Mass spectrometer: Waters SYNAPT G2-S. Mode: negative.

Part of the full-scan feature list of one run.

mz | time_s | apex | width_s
309.100 | 36 | 5.0e2 | 20
249.115 | 42 | 5.7e2 | 12
193.087 | 45 | 1.2e3 | 12
421.228 | 57 | 1.9e4 | 14
327.189 | 57 | 9.2e2 | 55
233.154 | 62 | 7.0e3 | 11
966.673 | 62 | 5.6e2 | 35
235.171 | 68 | 9.5e2 | 20
941.647 | 71 | 5.1e2 | 87
250.145 | 74 | 2.3e3 | 9
473.285 | 86 | 1.0e3 | 20
341.203 | 149 | 1.2e3 | 29
966.670 | 193 | 6.1e2 | 43
279.163 | 207 | 7.4e2 | 376
327.189 | 213 | 1.2e3 | 32
475.175 | 213 | 5.3e2 | 61
327.183 | 216 | 1.6e3 | 232
381.247 | 216 | 8.8e2 | 101
473.284 | 216 | 8.8e2 | 139
367.232 | 216 | 7.6e2 | 87
235.101 | 225 | 1.9e3 | 119
395.263 | 225 | 7.0e2 | 52
283.264 | 228 | 5.0e3 | 160
491.344 | 228 | 9.1e2 | 107
270.209 | 228 | 5.4e2 | 154
501.316 | 231 | 6.0e3 | 101
950.678 | 231 | 5.8e2 | 318
466.310 | 236 | 6.6e2 | 203
369.302 | 239 | 5.5e2 | 128
313.167 | 245 | 6.1e2 | 107
505.339 | 251 | 7.5e2 | 101
385.196 | 254 | 6.1e2 | 148
515.332 | 257 | 9.0e2 | 98
805.413 | 257 | 7.7e2 | 666
519.374 | 265 | 5.3e2 | 145
479.374 | 265 | 5.3e2 | 169
967.667 | 265 | 5.2e2 | 241
791.493 | 268 | 7.2e2 | 133
412.194 | 268 | 5.6e2 | 139
505.357 | 268 | 5.1e2 | 122
966.665 | 277 | 8.2e2 | 251
477.327 | 277 | 6.4e2 | 122
397.333 | 286 | 5.1e2 | 142
533.388 | 289 | 7.3e2 | 157
962.652 | 309 | 6.4e2 | 312
788.983 | 318 | 5.0e2 | 29
327.191 | 323 | 7.6e2 | 32
737.486 | 335 | 6.6e2 | 558
224.803 | 341 | 5.3e2 | 212
791.494 | 355 | 7.5e2 | 142
1063.658 | 370 | 5.9e2 | 49
487.306 | 381 | 5.2e2 | 122
966.666 | 387 | 6.1e2 | 107
425.365 | 402 | 5.5e2 | 216
383.354 | 413 | 6.3e2 | 157
341.207 | 434 | 7.7e2 | 35
639.451 | 454 | 7.9e2 | 113
187.937 | 483 | 5.6e2 | 191
1063.659 | 483 | 5.2e2 | 104
1176.786 | 496 | 5.8e2 | 93
381.245 | 496 | 5.2e2 | 79
598.508 | 496 | 5.0e2 | 131
639.451 | 502 | 7.1e2 | 55
341.205 | 505 | 1.0e3 | 55
327.191 | 505 | 6.8e2 | 34
1063.652 | 508 | 5.7e2 | 312
949.679 | 518 | 6.0e2 | 46
1175.790 | 525 | 5.5e2 | 32
966.670 | 531 | 5.5e2 | 70
1175.780 | 537 | 7.9e2 | 96
736.483 | 557 | 1.2e3 | 614
803.109 | 560 | 2.1e3 | 24
804.110 | 560 | 1.7e3 | 15
367.359 | 566 | 5.6e2 | 111
327.190 | 575 | 9.0e2 | 26
788.983 | 583 | 6.8e2 | 20
743.141 | 604 | 1.7e3 | 14
582.531 | 607 | 6.6e2 | 108
571.500 | 612 | 8.1e2 | 105
966.664 | 618 | 7.2e2 | 296
581.529 | 627 | 1.4e3 | 116
341.204 | 636 | 8.4e2 | 32
224.803 | 650 | 6.0e2 | 324
187.940 | 653 | 5.4e2 | 90
743.142 | 656 | 1.8e3 | 12
481.428 | 656 | 5.9e2 | 125
667.518 | 662 | 9.8e2 | 113
667.518 | 676 | 9.8e2 | 113
791.493 | 676 | 7.2e2 | 390
1063.652 | 679 | 5.7e2 | 191
313.167 | 679 | 5.5e2 | 443
714.480 | 682 | 1.2e3 | 254
640.628 | 694 | 1.8e3 | 76
641.631 | 720 | 8.2e2 | 76
341.199 | 804 | 1.5e3 | 136
307.195 | 804 | 8.4e2 | 376
966.667 | 804 | 5.8e2 | 180
321.211 | 807 | 1.8e3 | 369
381.247 | 807 | 8.4e2 | 90
477.327 | 807 | 8.4e2 | 87
